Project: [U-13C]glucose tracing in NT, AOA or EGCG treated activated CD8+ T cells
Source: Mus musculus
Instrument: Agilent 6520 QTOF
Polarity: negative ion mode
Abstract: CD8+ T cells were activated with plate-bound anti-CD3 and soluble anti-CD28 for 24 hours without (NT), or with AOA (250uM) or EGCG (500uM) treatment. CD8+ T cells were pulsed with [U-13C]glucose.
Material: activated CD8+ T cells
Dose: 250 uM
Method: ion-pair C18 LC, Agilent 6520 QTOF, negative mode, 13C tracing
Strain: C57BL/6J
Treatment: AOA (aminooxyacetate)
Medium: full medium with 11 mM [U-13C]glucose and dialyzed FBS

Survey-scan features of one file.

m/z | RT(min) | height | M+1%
1094.637 | 6.45 | 5.4e3 | 20
963.687 | 6.45 | 5.2e3 | 15
283.054 | 6.46 | 4.3e5 | 1
282.049 | 6.46 | 2.5e4 | -
191.019 | 6.47 | 5.4e3 | 16
193.026 | 6.47 | 4.6e3 | -
221.053 | 6.47 | 1.5e5 | -
223.050 | 6.47 | 4.9e4 | -
220.049 | 6.47 | 9.2e3 | -
379.145 | 6.47 | 8.1e3 | -
762.709 | 6.48 | 4.7e3 | -
299.069 | 6.48 | 1.9e4 | 4
306.898 | 6.49 | 5.2e3 | -
254.926 | 6.49 | 6.6e3 | -
352.903 | 6.49 | 5.0e3 | -
248.963 | 6.50 | 9.3e3 | 5
955.971 | 6.51 | 8.7e3 | -
154.928 | 6.52 | 5.3e3 | -
292.068 | 6.55 | 2.0e4 | 17
191.019 | 6.56 | 8.7e3 | -
407.945 | 6.56 | 6.3e3 | 14
385.963 | 6.57 | 1.2e4 | 12
287.986 | 6.57 | 8.8e3 | 11
214.033 | 6.57 | 6.6e3 | 15
505.922 | 6.57 | 5.7e3 | 15
266.004 | 6.57 | 3.5e4 | 14
457.021 | 6.57 | 4.9e3 | 29
317.087 | 6.58 | 1.8e4 | -
337.061 | 6.58 | 8.0e3 | 23
319.093 | 6.58 | 7.7e3 | -
149.056 | 6.58 | 6.4e4 | -
244.023 | 6.58 | 4.3e4 | 13
315.081 | 6.58 | 4.0e4 | 22
130.048 | 6.58 | 1.1e4 | -
318.090 | 6.58 | 8.2e3 | -
103.059 | 6.58 | 4.9e3 | -
146.046 | 6.59 | 8.5e5 | 11
150.059 | 6.59 | 5.2e4 | -
128.035 | 6.59 | 2.8e4 | 12
102.056 | 6.59 | 2.0e4 | -
151.062 | 6.59 | 1.6e4 | -
448.017 | 6.59 | 7.5e3 | 22
328.058 | 6.60 | 1.9e4 | 16
777.081 | 6.60 | 4.9e3 | 42
306.077 | 6.61 | 8.4e5 | 18
310.089 | 6.61 | 4.1e4 | 34
635.141 | 6.61 | 2.8e4 | 33
657.123 | 6.61 | 1.3e4 | 34
639.153 | 6.61 | 4.8e3 | 47
404.053 | 6.62 | 8.6e3 | 19
426.035 | 6.62 | 3.6e4 | 19
382.074 | 6.62 | 1.7e4 | 21
545.993 | 6.62 | 7.9e3 | 24
194.946 | 6.63 | 2.7e4 | -
78.959 | 6.64 | 1.6e4 | -
176.935 | 6.64 | 1.4e4 | -
314.905 | 6.64 | 1.2e4 | -
193.026 | 6.64 | 5.9e3 | -
96.970 | 6.64 | 8.5e4 | -
434.864 | 6.64 | 6.2e3 | -
118.051 | 6.65 | 1.7e4 | -
336.887 | 6.65 | 8.7e3 | -
216.028 | 6.65 | 7.0e3 | -
456.845 | 6.65 | 5.1e3 | -
238.010 | 6.66 | 7.4e3 | 12
198.917 | 6.67 | 5.6e3 | -
164.956 | 6.68 | 1.4e4 | -
108.012 | 6.68 | 5.2e3 | -
216.928 | 6.70 | 1.6e4 | -
955.971 | 6.70 | 7.7e3 | -
193.026 | 6.73 | 5.2e3 | -
191.019 | 6.74 | 6.6e3 | -
371.947 | 6.74 | 6.2e3 | 20
251.989 | 6.75 | 2.2e4 | 22
289.056 | 6.76 | 1.9e4 | -
230.007 | 6.76 | 1.6e4 | 19
290.059 | 6.76 | 1.2e4 | -
88.040 | 6.76 | 1.1e4 | -
132.030 | 6.76 | 5.9e5 | -
134.037 | 6.76 | 1.6e5 | -
133.033 | 6.76 | 1.2e5 | -
135.040 | 6.76 | 6.6e4 | -
287.050 | 6.76 | 3.7e4 | -
136.043 | 6.76 | 1.6e4 | 5
172.000 | 6.76 | 1.3e4 | -
115.004 | 6.76 | 9.0e3 | -
407.008 | 6.76 | 5.8e3 | -
253.995 | 6.76 | 5.7e3 | -
288.053 | 6.77 | 1.4e4 | -
291.062 | 6.77 | 6.4e3 | -
216.018 | 6.80 | 8.4e3 | -
164.956 | 6.83 | 8.8e3 | -
112.986 | 6.84 | 1.8e5 | -
955.971 | 6.84 | 7.4e3 | 23
68.996 | 6.84 | 4.3e4 | -
78.959 | 6.84 | 1.2e4 | -
306.076 | 6.87 | 2.2e4 | 18
189.052 | 6.87 | 1.6e4 | 13
213.049 | 6.87 | 6.9e3 | 11
171.005 | 6.87 | 5.3e3 | -
203.020 | 6.87 | 4.8e3 | -
433.072 | 6.88 | 7.5e3 | -
273.087 | 6.88 | 6.2e3 | 21
383.179 | 6.88 | 2.4e4 | 20
265.020 | 6.88 | 2.2e4 | 8
174.016 | 6.88 | 2.1e4 | -
1033.988 | 6.88 | 1.5e4 | -
251.063 | 6.88 | 1.1e4 | -
335.086 | 6.88 | 8.5e3 | -
145.062 | 6.88 | 7.1e5 | 6
243.039 | 6.88 | 6.7e4 | 7
313.113 | 6.88 | 5.1e4 | 14
127.051 | 6.88 | 2.4e4 | -
481.163 | 6.88 | 7.4e3 | 24
128.038 | 6.89 | 5.4e3 | -
405.142 | 6.90 | 1.7e4 | 19
357.048 | 6.90 | 1.1e4 | 10
237.092 | 6.90 | 1.0e6 | 10
478.191 | 6.92 | 9.1e3 | -
1158.094 | 6.92 | 5.3e3 | -
475.191 | 6.92 | 4.4e5 | 21
104.035 | 6.93 | 9.4e3 | -
335.068 | 6.96 | 1.1e5 | 10
410.100 | 6.96 | 8.7e3 | -
412.115 | 6.98 | 1.5e4 | 13
305.079 | 6.98 | 7.0e3 | -
337.066 | 6.99 | 7.1e3 | -
497.173 | 6.99 | 1.0e5 | 21
757.252 | 7.01 | 1.6e4 | 33
131.046 | 7.02 | 6.2e4 | -
391.127 | 7.02 | 9.7e3 | 21
229.023 | 7.02 | 6.5e3 | -
579.206 | 7.03 | 9.0e3 | 28
345.079 | 7.05 | 1.1e4 | -
388.148 | 7.05 | 5.2e3 | 21
494.194 | 7.05 | 4.1e4 | 20
550.240 | 7.05 | 6.5e3 | 24
242.079 | 7.06 | 2.6e4 | 10
245.090 | 7.06 | 1.1e4 | 7
295.080 | 7.06 | 8.3e3 | 12
302.101 | 7.07 | 1.6e5 | 10
305.111 | 7.07 | 7.0e4 | 8
354.071 | 7.07 | 4.2e4 | 9
357.080 | 7.07 | 1.9e4 | 8
292.072 | 7.07 | 1.7e4 | 12
370.088 | 7.07 | 7.9e3 | 16
426.134 | 7.09 | 5.1e3 | -
301.052 | 7.11 | 4.7e3 | -
96.968 | 7.12 | 3.7e4 | -
154.027 | 7.13 | 7.5e3 | -
164.956 | 7.16 | 6.7e3 | -
274.104 | 7.19 | 6.9e3 | 18
282.036 | 7.20 | 6.6e3 | 12
292.080 | 7.21 | 2.5e4 | 6
312.024 | 7.21 | 8.7e3 | -
217.058 | 7.21 | 4.5e4 | -
214.048 | 7.22 | 1.2e5 | 6
397.114 | 7.22 | 1.1e4 | 17
400.124 | 7.22 | 5.0e3 | -
228.064 | 7.23 | 1.3e5 | 7
168.043 | 7.23 | 4.6e4 | -
218.036 | 7.24 | 1.3e4 | -
280.034 | 7.25 | 2.6e4 | 7
318.061 | 7.25 | 1.6e4 | 22
955.972 | 7.26 | 9.7e3 | 21
277.033 | 7.35 | 1.3e4 | -
377.085 | 7.36 | 9.1e3 | 19
225.062 | 7.36 | 2.0e5 | 8
215.033 | 7.36 | 1.1e5 | 7
231.081 | 7.36 | 5.7e3 | -
259.969 | 7.36 | 4.8e3 | -
179.055 | 7.37 | 1.8e4 | 8
207.999 | 7.37 | 7.1e3 | -
320.075 | 7.37 | 2.0e4 | 12
237.091 | 7.37 | 1.1e4 | 26
482.127 | 7.37 | 7.0e3 | -
303.013 | 7.37 | 6.1e3 | -
140.012 | 7.37 | 9.9e4 | 3
281.031 | 7.37 | 1.9e4 | 7
237.988 | 7.37 | 1.3e4 | -
78.959 | 7.38 | 9.7e3 | -
298.063 | 7.39 | 7.7e3 | -
299.067 | 7.40 | 1.4e5 | 13
397.041 | 7.40 | 1.3e4 | 17
462.066 | 7.40 | 9.0e3 | 16
440.083 | 7.40 | 6.8e3 | 21
599.140 | 7.40 | 2.2e4 | 29
621.122 | 7.40 | 5.9e3 | 34
642.145 | 7.40 | 4.7e3 | 33
342.072 | 7.41 | 1.5e4 | 20
367.053 | 7.41 | 5.8e3 | -
467.141 | 7.51 | 4.9e3 | -
389.125 | 7.53 | 1.1e4 | -
451.124 | 7.53 | 4.7e3 | -
351.072 | 7.59 | 6.1e3 | 28
265.042 | 7.63 | 8.9e3 | -
317.077 | 7.70 | 2.7e4 | 22
293.062 | 7.77 | 6.6e3 | 11
173.104 | 7.78 | 1.4e5 | 7
369.197 | 7.78 | 2.0e4 | 16
